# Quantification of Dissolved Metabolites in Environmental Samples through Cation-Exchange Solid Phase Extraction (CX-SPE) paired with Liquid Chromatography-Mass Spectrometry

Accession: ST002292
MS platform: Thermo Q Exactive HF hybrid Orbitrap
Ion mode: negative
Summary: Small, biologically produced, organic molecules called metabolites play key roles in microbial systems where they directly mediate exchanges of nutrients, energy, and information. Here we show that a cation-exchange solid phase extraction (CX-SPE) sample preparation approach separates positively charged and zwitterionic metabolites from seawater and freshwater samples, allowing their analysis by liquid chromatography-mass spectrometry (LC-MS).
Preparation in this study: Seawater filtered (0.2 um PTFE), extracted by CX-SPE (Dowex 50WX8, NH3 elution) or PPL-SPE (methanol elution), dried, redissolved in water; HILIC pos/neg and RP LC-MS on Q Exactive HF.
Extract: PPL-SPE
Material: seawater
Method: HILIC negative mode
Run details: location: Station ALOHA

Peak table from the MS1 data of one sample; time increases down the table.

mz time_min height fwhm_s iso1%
264.101 7.06 4.9e4 7 -
251.105 7.06 4.9e4 15 -
112.051 7.06 4.8e4 13 -
271.095 7.06 4.0e4 19 -
61.027 7.12 6.2e4 30 -
136.942 7.12 3.9e4 22 -
96.056 7.13 2.8e5 4 -
108.019 7.13 2.6e5 4 -
198.078 7.13 2.5e5 6 -
135.067 7.13 2.4e5 4 -
190.073 7.13 2.0e5 4 -
214.080 7.13 1.9e5 66 -
161.046 7.13 1.7e5 4 -
200.094 7.13 1.6e5 6 -
179.057 7.13 1.6e5 4 -
161.083 7.13 1.6e5 4 -
135.056 7.13 1.3e5 9 -
191.094 7.13 1.2e5 4 -
230.105 7.13 1.1e5 14 -
123.067 7.13 1.1e5 9 -
95.060 7.13 9.7e4 5 -
218.105 7.13 8.7e4 10 -
176.082 7.13 8.3e4 11 -
237.090 7.13 7.8e4 5 -
219.088 7.13 7.5e4 5 -
269.116 7.13 6.8e4 9 -
93.018 7.13 6.6e4 5 -
94.962 7.13 6.2e4 18 -
61.010 7.13 6.0e4 17 -
267.100 7.13 5.5e4 4 -
109.051 7.13 5.4e4 15 -
240.089 7.13 5.3e4 17 -
162.030 7.13 4.8e4 22 -
351.109 7.13 4.8e4 50 -
103.039 7.13 4.7e4 44 -
95.984 7.13 4.2e4 8 -
108.045 7.13 3.9e4 15 -
210.059 7.15 1.6e5 23 -
355.099 7.15 1.0e5 133 -
132.867 7.15 1.0e5 80 -
